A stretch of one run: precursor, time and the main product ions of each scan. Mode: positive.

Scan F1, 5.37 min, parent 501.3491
111.0910(5),
301.1310(7),
333.1495(28),
389.2228(100),
441.3403(14),
445.2769(37),
445.2960(43),
466.3781(9),
484.4359(9),
501.3428(84)

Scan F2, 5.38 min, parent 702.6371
184.0727(14),
185.0754(2),
312.3621(100),
702.6341(17)

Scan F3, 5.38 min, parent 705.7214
184.0725(75),
185.0757(11),
312.3613(14),
313.3667(14),
314.3680(9),
331.3352(3),
340.3555(91),
349.3466(9),
366.3726(100),
705.7215(68)

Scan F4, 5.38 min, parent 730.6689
149.0214(6),
184.0694(5),
279.1518(3),
284.3321(7),
312.3620(100),
339.2808(4),
340.3929(82),
391.2859(24),
392.2978(4),
695.5135(4)

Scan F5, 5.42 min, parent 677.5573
184.0729(23),
312.3611(100),
677.5531(84)

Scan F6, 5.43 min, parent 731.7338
184.0679(31),
312.3636(100),
313.3624(47),
313.3812(11),
341.3932(14),
349.3499(16),
366.3739(64),
420.3814(10),
655.5405(9),
672.4658(15)

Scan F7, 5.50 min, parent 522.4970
59.0646(13),
132.1372(14),
211.1215(4),
225.1120(3),
312.3669(5),
313.3664(5),
326.3851(4),
368.3646(5),
504.4615(4),
522.4971(100)

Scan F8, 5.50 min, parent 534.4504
88.1127(50),
307.1060(5),
363.1640(6),
419.2327(4),
475.2990(14),
476.4586(4),
517.3214(4),
517.3455(17),
517.3741(3),
534.4531(100)

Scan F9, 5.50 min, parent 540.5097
59.0624(20),
88.1104(7),
191.1069(3),
312.3601(11),
312.3713(5),
326.3787(7),
505.4875(6),
523.3240(4),
523.4225(5),
540.5062(100)

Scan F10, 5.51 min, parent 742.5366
341.2981(2),
352.4000(4),
447.3407(5),
559.4919(6),
599.5050(27),
601.4977(3),
601.5258(4),
627.5355(3),
683.4704(13),
742.5463(100)

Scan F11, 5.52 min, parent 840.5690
339.2903(26),
341.3078(8),
385.2740(6),
387.2865(17),
563.5062(6),
651.5357(64),
655.5394(4),
782.5818(4),
823.5521(27),
840.5647(100)

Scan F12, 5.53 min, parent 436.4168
133.1027(28),
149.0214(100),
151.1101(42),
167.0366(19),
279.1628(27),
377.1294(32),
383.3690(32),
391.2852(81),
401.3777(33),
419.3798(34)

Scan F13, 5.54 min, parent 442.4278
59.0623(4),
88.1131(19),
89.1182(6),
282.3206(5),
298.3085(6),
368.3529(17),
384.3812(40),
424.4093(8),
425.3504(4),
442.4268(100)

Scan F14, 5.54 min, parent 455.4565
88.1144(29),
102.1284(30),
282.3097(10),
326.3432(6),
354.3739(100),
368.3560(35),
413.2560(8),
414.2707(70),
438.3938(13),
455.4620(18)

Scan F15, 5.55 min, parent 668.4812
301.1414(100),
313.3665(3),
314.3672(3),
320.3000(11),
326.3860(10),
327.3793(4),
390.3386(57),
524.4776(10),
525.4705(5),
525.4931(7)

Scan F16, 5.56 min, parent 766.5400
184.0721(5),
313.2748(4),
339.2940(4),
413.2679(53),
623.5004(14),
623.5301(5),
625.5197(12),
708.5434(5),
749.5073(3),
766.5371(100)

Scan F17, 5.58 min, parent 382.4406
57.0760(2),
85.1042(1),
282.3189(2),
284.2959(25),
296.3328(2),
298.2776(2),
298.3521(4),
341.3581(6),
364.3592(1),
382.4382(100)

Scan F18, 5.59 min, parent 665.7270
312.3593(91),
326.3778(100),
354.3735(2),
550.4911(2),
665.7263(38)

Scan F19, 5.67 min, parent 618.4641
88.1132(23),
475.2951(1),
562.4037(14),
616.4614(1),
618.4652(100)

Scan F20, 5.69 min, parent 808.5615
184.0725(11),
537.3392(3),
548.5398(2),
621.4382(2),
623.4998(3),
649.4442(3),
650.4370(5),
710.5930(11),
728.6010(3),
808.5692(100)

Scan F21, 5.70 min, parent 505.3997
59.0631(16),
429.3778(1),
429.3958(6),
445.3641(4),
447.3871(3),
447.3972(8),
447.4206(2),
487.4257(1),
505.3993(100)

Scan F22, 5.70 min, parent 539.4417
59.0632(28),
88.1120(20),
140.1487(6),
261.1155(4),
495.3006(6),
521.5406(10),
522.4058(6),
522.4219(4),
522.4461(4),
539.4487(100)

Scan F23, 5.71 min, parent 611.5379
111.1167(1),
299.3436(1),
307.3000(1),
387.1119(3),
443.1770(5),
499.2379(20),
551.3179(1),
553.5339(2),
555.3077(16),
611.5367(100)

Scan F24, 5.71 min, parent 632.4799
102.1272(9),
354.3705(11),
354.4113(100),
576.4164(3),
632.4761(40)

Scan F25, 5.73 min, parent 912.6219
184.0727(7),
651.5389(6),
652.5389(22),
727.5649(29),
854.5663(100)

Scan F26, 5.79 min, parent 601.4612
149.0746(5),
261.1284(5),
313.2664(3),
347.2413(3),
352.3662(3),
394.3692(15),
471.3979(100),
583.4436(35),
583.4706(11),
601.4655(50)

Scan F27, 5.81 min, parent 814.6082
184.0728(12),
629.5482(8),
673.5094(17),
756.5526(100),
814.6031(25)

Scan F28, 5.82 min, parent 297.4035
121.0314(4),
122.0289(2),
149.0222(100),
150.0259(93),
205.0858(6),
206.0899(31),
251.2341(2),
279.1581(7),
280.1646(40)

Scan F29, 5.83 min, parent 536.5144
59.0635(12),
281.0624(2),
298.3460(33),
299.3453(10),
363.1689(2),
420.2394(7),
441.1537(1),
476.3047(6),
519.1465(2),
536.5165(100)

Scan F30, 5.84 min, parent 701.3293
184.0746(15),
575.4804(10),
575.5053(100),
575.5578(3),
603.5396(2)

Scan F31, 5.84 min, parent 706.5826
124.9996(1),
184.0735(27),
185.0760(11),
186.0774(9),
187.0811(1),
688.5691(2),
704.3296(1),
706.5832(100)

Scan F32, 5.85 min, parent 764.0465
184.0728(6),
298.3481(5),
577.5255(15),
578.5210(100),
579.5028(4),
579.5267(12),
622.4815(10),
705.5850(18),
706.5383(5),
706.5887(4)

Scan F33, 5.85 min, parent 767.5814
577.5189(12),
578.5236(100),
750.5338(11)

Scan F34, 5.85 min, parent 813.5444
184.0735(3),
341.3043(3),
342.3064(2),
627.5304(7),
628.5372(73),
671.5060(2),
672.5020(27),
813.5387(100)

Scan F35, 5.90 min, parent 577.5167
239.2365(1),
265.2517(1),
298.3467(37),
299.3500(45),
521.4033(1),
577.5186(100)

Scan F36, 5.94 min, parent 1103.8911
184.0752(5),
603.5247(10),
603.5499(7),
604.5431(43),
627.5220(3),
706.5634(5),
707.5641(6),
806.5345(7),
806.5764(100),
1103.8962(5)

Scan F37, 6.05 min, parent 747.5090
184.0762(19),
310.2780(12),
311.2733(10),
339.2888(100),
340.2937(80),
362.2475(8),
363.2446(10),
408.2490(9),
562.5343(10),
729.4890(8)

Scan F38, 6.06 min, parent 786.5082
184.0726(15),
185.0853(3),
396.4340(3),
591.5285(2),
601.5214(62),
645.4645(2),
645.4992(8),
743.4651(11),
768.5859(5),
786.5181(100)

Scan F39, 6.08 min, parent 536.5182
59.0621(14),
185.0855(1),
281.0366(1),
298.3479(6),
299.3607(4),
310.3514(1),
476.2978(3),
478.2543(3),
518.4937(10),
536.5143(100)

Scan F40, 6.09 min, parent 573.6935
83.0931(2),
125.1032(2),
149.0266(1),
207.1819(3),
243.1067(2),
573.7009(100)

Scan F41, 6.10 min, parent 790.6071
184.0724(15),
369.3500(3),
603.5349(5),
604.5341(9),
605.5423(42),
649.5173(4),
732.5519(100)

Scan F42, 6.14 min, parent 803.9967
184.0747(29),
604.5416(29),
617.5426(12),
618.5607(100),
619.5593(11),
621.4857(27),
745.4799(41),
782.5714(28),
783.5626(22),
783.5990(22)

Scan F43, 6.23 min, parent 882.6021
184.0722(12),
605.5474(25),
782.5723(4),
865.5773(3),
882.5994(100)

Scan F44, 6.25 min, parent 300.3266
107.0897(2),
119.0879(1),
130.9411(1),
187.9990(2),
254.2791(25),
255.2900(1),
283.1949(5),
283.2212(2),
283.2651(2),
300.3265(100)

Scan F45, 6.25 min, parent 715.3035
184.0684(43),
270.2228(17),
458.2628(23),
573.4855(25),
574.4733(100),
574.4910(17),
574.5090(17),
574.5422(25),
600.5067(56),
600.5298(65)

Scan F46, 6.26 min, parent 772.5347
336.2898(5),
339.2888(28),
383.2619(2),
385.2726(23),
388.2607(11),
434.2715(3),
506.2888(2),
587.5427(3),
631.5103(8),
772.5392(100)

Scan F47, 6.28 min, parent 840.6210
184.0730(3),
655.5663(19),
699.5342(100),
782.5710(25)

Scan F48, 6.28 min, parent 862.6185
264.2687(13),
602.5858(26),
677.5482(54),
721.5148(43),
759.4274(11),
764.6439(100),
780.5496(53),
782.6436(32),
802.4687(27),
819.4943(17)

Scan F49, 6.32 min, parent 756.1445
184.0738(100),
264.2692(5),
341.3046(4),
549.4904(5),
615.5460(4),
627.5340(27),
627.5599(12),
696.4686(13),
738.5947(11),
738.6490(11)

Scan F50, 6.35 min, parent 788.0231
184.0717(32),
185.0743(12),
186.0753(8),
265.2462(3),
352.2909(4),
579.5374(7),
603.5360(100)

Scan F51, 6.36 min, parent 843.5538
184.0737(12),
656.5679(8),
657.5721(6),
658.5752(25),
700.5370(3),
701.5359(2),
702.5457(16),
784.5853(9),
785.5881(100)

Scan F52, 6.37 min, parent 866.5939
184.0724(10),
681.5809(55),
808.5845(100),
866.6038(51)

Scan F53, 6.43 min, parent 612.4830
183.1371(17),
195.1023(10),
269.0945(9),
279.1615(10),
465.3844(11),
539.3883(23),
539.4059(10),
549.4532(75),
595.4761(10),
612.4810(100)

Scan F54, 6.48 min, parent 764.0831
184.0729(14),
340.3964(4),
424.4516(4),
578.5363(4),
579.5345(49),
601.5212(3),
623.5044(100),
721.4921(5),
731.6251(3)

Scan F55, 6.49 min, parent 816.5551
184.0726(6),
631.5660(42),
675.5350(87),
758.5665(7),
816.5657(100)

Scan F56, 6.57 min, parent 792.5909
184.0734(25),
365.3043(3),
605.5518(5),
606.5551(7),
607.5588(35),
651.5364(42),
734.5714(100),
792.5831(100)

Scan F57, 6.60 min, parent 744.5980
184.0731(22),
264.2683(19),
534.5241(8),
546.5249(36),
548.5383(5),
564.5356(44),
582.5464(5),
603.5245(9),
726.5883(92),
744.5917(100)

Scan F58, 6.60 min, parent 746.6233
184.0724(55),
311.2579(30),
313.2730(48),
547.5249(8),
548.5297(22),
549.4872(63),
565.5361(9),
566.5422(26),
567.4976(20),
728.5948(100)

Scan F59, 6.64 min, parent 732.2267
124.9999(3),
184.0732(100),
185.0760(11),
590.5219(3),
591.5268(11),
714.5956(3)

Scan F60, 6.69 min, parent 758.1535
124.9979(2),
184.0726(100),
185.0751(7),
755.6057(2),
756.2170(2),
756.5613(2)

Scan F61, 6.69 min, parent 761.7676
86.0971(5),
124.9990(12),
184.0717(100),
184.8561(8),
184.9627(6),
185.0738(42),
496.3396(4),
497.3432(5),
578.5208(4),
759.1589(24)

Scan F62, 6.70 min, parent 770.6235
184.0726(15),
262.2520(18),
560.5390(7),
572.5402(34),
574.5557(4),
590.5511(40),
608.5647(4),
629.5368(18),
752.6044(100),
761.5869(4)

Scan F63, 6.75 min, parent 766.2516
184.0717(11),
264.2695(9),
339.2889(7),
478.3260(2),
577.5324(2),
586.5989(5),
604.6082(3),
625.5189(100),
707.5042(2)

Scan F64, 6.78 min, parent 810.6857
124.9998(2),
184.0732(100),
264.2691(18),
612.6100(10),
630.6187(35),
648.6310(5),
792.6726(79),
808.0119(4)

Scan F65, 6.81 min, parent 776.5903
387.2893(100),
388.2622(21),
389.3049(46),
390.2774(44),
510.2990(7),
512.3102(4),
591.5621(17),
635.5395(57),
718.5335(2),
758.5504(5)

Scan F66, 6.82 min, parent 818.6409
184.0724(14),
677.5455(11),
760.5848(100)

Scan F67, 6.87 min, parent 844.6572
184.0729(12),
659.5962(5),
703.5652(26),
786.6027(100)

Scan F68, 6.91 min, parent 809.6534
124.9997(1),
184.0730(30),
626.5211(2),
750.5098(3),
791.6402(1),
807.0638(1),
809.6475(100)

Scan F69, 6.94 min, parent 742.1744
184.0707(7),
278.2887(12),
537.5218(7),
562.5635(19),
601.5166(100),
603.5316(11),
627.5357(47),
683.4772(7),
724.6022(13),
724.6315(8)

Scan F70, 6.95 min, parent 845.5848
184.0730(5),
659.5968(11),
660.6017(100),
704.5697(5),
786.6082(3),
787.6046(44)

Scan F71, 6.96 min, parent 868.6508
184.0729(9),
683.5982(44),
727.5658(3),
808.5087(2),
810.6012(100)

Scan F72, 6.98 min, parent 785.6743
184.0727(100),
185.0761(3),
587.5618(5),
605.5810(2),
767.6263(20),
783.1475(2)

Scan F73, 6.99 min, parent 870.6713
184.0723(12),
685.6104(31),
769.5554(2),
811.5950(2),
812.6161(100)

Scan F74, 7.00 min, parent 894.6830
184.0724(9),
652.6546(3),
709.6102(34),
720.5939(4),
814.6971(2),
836.6157(100)

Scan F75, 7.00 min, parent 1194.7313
289.1499(7),
1050.1962(7),
1120.3612(17),
1120.6971(28),
1173.7666(6),
1183.3879(66),
1183.7195(100),
1184.0635(8),
1189.0615(9),
1189.3922(12)

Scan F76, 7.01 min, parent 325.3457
57.0726(54),
69.0677(47),
85.1053(39),
88.1152(80),
97.0996(42),
139.1485(17),
196.1407(60),
206.0941(20),
308.1570(100)

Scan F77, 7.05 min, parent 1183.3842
289.1514(11),
937.1072(14),
1050.1930(10),
1087.6726(11),
1120.3584(33),
1120.6993(51),
1173.2733(12),
1177.7189(10),
1178.0509(13),
1183.3844(100)

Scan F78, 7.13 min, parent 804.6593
184.0712(13),
619.5662(3),
703.5394(3),
746.6024(100),
804.6553(26)

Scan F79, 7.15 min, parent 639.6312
88.1127(20),
264.2594(4),
264.2816(3),
283.2659(4),
311.2979(6),
534.5262(11),
552.5292(4),
621.6075(2),
622.3713(2),
639.6273(100)

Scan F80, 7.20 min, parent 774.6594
184.0732(33),
264.2677(8),
265.2708(8),
339.2898(6),
575.5601(8),
576.5611(23),
577.5178(13),
593.5668(10),
594.5707(29),
756.6259(100)

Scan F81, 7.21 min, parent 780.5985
264.2672(11),
389.3040(31),
390.3079(72),
391.3018(60),
392.2844(12),
600.5714(21),
618.5829(6),
637.5557(5),
638.5556(7),
639.5657(100)

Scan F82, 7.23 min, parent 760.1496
124.9997(3),
184.0729(100),
185.0757(5)

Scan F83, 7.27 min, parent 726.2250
308.2925(6),
337.2686(23),
339.2921(100),
388.2409(8),
388.2642(60),
390.2674(29),
462.3008(4),
579.5499(7),
585.5287(64),
683.4886(22)

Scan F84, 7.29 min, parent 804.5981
389.3063(15),
390.2793(3),
415.3194(6),
416.2913(8),
417.3365(5),
580.5390(4),
663.5740(12),
746.5919(2),
746.6202(2),
804.5882(100)

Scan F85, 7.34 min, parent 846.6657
184.0731(10),
788.6166(100),
846.6640(27)

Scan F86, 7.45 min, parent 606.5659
250.2485(2),
252.2660(3),
264.2673(12),
326.3800(4),
327.3824(4),
328.3838(5),
576.5723(2),
576.6080(2),
588.5681(12),
606.5632(100)

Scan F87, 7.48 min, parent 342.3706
268.2884(1),
282.3161(3),
301.1401(28),
310.3492(12),
342.3723(100)

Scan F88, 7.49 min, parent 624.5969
59.0622(18),
238.2580(8),
264.2667(26),
379.2854(10),
576.5858(13),
588.5655(15),
589.4932(8),
589.5664(7),
606.5786(100),
607.3638(11)

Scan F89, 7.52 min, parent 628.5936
250.2538(1),
252.2677(2),
262.2536(15),
264.2684(21),
280.2620(2),
282.2791(3),
598.5928(3),
610.5905(9),
611.3496(1),
628.6016(100)

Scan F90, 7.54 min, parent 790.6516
184.0736(66),
185.0764(20),
186.0776(8),
262.2534(17),
264.2693(20),
605.5522(100),
610.5939(22),
612.6061(6),
628.6027(11),
788.1283(3)

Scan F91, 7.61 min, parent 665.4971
384.1428(7),
440.2055(17),
441.2090(16),
495.2652(13),
496.2687(45),
497.2715(50),
552.3316(43),
553.3344(70),
608.3947(33),
609.3970(100)

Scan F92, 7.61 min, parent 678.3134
441.2197(26),
497.2760(79),
553.3370(61),
553.3524(24),
563.5041(27),
607.3895(53),
609.4006(62),
661.4422(47),
661.4575(52),
663.4545(100)

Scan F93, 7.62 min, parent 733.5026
71.0624(51),
184.0736(18),
339.2902(41),
340.2900(100),
341.2940(68),
342.3000(29),
392.2905(20),
393.2975(49),
394.2987(43),
592.5637(60)

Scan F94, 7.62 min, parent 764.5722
102.1283(23),
184.0729(2),
439.2050(1),
495.2649(6),
551.3268(9),
607.3884(14),
663.4537(39),
762.1317(1),
764.5738(100)

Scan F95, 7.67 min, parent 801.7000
264.2694(13),
265.2724(9),
591.5921(8),
602.5875(8),
603.5917(40),
605.6063(6),
620.5993(9),
621.6023(49),
639.6113(5),
783.6539(100)

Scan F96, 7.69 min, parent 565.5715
281.2944(7),
282.2787(23),
299.3064(7),
309.3249(8),
310.3116(24),
327.3368(9),
547.5655(1),
565.5676(100)

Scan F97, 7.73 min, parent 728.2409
337.2817(5),
339.2870(100),
390.2755(60),
392.2924(7),
462.2820(8),
464.3328(4),
587.5386(31),
587.5835(5),
687.4378(8),
710.5808(5)

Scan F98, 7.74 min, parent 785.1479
264.2690(45),
265.2711(46),
266.2717(21),
602.5853(23),
603.5912(28),
604.5975(100),
605.6045(30),
622.6096(43),
623.6186(18),
644.6024(13)

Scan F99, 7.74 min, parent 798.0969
262.2505(15),
263.2561(10),
599.5878(19),
617.6093(42),
635.6288(9),
657.5637(12),
657.5925(15),
779.6553(100),
780.6626(24),
798.1041(10)

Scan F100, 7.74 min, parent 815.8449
124.9999(5),
184.0729(100),
185.0760(49),
186.0775(21),
653.6274(3),
797.6803(14),
813.0789(7)

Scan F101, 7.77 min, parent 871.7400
184.0721(17),
686.6144(2),
813.6841(100),
871.7360(17)

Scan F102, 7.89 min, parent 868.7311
59.0634(3),
264.2681(4),
612.6057(4),
630.6185(15),
648.6293(2),
792.6714(35),
810.6829(10),
865.9574(1),
868.7332(100)

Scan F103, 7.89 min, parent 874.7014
184.0738(6),
689.6450(100),
816.6507(56)

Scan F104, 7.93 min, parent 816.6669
124.9996(2),
184.0725(27),
185.0752(7),
617.6013(2),
618.6078(4),
635.6153(2),
636.6179(6),
798.6721(19),
814.0650(3),
816.6719(100)

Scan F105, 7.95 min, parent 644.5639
145.0979(8),
269.2219(9),
293.2314(24),
311.2342(34),
329.2500(9),
361.2700(14),
385.2751(29),
609.5266(37),
627.5323(100),
644.5664(99)

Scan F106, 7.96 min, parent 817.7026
184.0732(100),
185.0759(25),
186.0768(5),
618.6085(4),
619.6118(10),
635.6144(4),
636.6199(5),
637.6230(11),
799.6767(52),
815.0493(5)

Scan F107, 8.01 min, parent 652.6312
264.2685(16),
355.2846(15),
379.2840(18),
381.3010(8),
407.3146(8),
547.4697(9),
575.5073(9),
604.5981(6),
616.5994(20),
634.6184(100)

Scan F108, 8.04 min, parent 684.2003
147.0654(2),
207.0328(3),
221.0842(5),
266.9997(2),
281.0498(4),
341.0188(19),
355.0698(13),
400.9840(2),
429.0890(30),
684.2040(100)

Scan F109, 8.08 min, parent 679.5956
59.0618(100),
379.2852(28),
380.2937(32),
381.2932(44),
382.3023(64),
407.3178(31),
408.3235(57),
574.4842(90),
602.5194(26),
661.6326(24)

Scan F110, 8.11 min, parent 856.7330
59.0628(3),
184.0732(4),
264.2685(3),
600.6052(3),
618.6182(11),
636.6321(2),
780.6726(28),
798.6832(8),
854.0047(1),
856.7285(100)

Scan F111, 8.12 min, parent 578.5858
266.2839(19),
284.2926(3),
312.3234(6),
520.5286(1),
552.6252(2),
560.5752(19),
561.5546(1),
576.7141(1),
576.7450(1),
578.5865(100)

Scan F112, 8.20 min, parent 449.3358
59.0629(61),
206.0410(1),
414.3583(4),
419.3437(7),
424.4834(12),
428.8147(5),
449.3385(100)

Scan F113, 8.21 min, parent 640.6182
264.2710(3),
300.2835(3),
340.2958(3),
342.3099(3),
604.5816(3),
604.6105(5),
605.5355(11),
622.6066(30),
622.6419(6),
640.6196(100)

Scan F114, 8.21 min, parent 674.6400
264.2725(13),
282.2828(4),
292.2942(4),
313.2733(3),
639.5850(11),
644.6168(18),
656.6171(13),
656.6448(11),
657.5593(3),
674.6453(100)

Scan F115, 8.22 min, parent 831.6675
184.0735(9),
265.2717(6),
631.6226(8),
632.6249(9),
633.6280(18),
649.6327(9),
650.6364(10),
651.6381(23),
813.6910(99),
831.6784(100)

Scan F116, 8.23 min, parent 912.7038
197.0773(13),
494.3937(8),
619.6398(14),
631.6359(11),
674.6600(12),
810.6824(18),
811.6849(100),
836.6948(16),
852.6581(16),
854.6906(20)

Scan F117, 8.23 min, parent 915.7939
88.1137(5),
184.0737(5),
630.6207(4),
648.6266(6),
810.6806(24),
815.7004(10),
828.6938(6),
856.6782(3),
857.6807(41),
915.7914(100)

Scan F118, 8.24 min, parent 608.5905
236.2360(3),
250.2540(20),
252.2678(3),
264.2693(29),
268.2646(3),
282.2866(5),
572.5627(7),
572.5857(6),
590.5880(100),
591.5787(4)

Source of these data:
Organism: Mus musculus
Sample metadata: time: 24 weeks of age; strain: C57BL/6; treatment: high-fat diet; material: dorsal root ganglia
Dataset: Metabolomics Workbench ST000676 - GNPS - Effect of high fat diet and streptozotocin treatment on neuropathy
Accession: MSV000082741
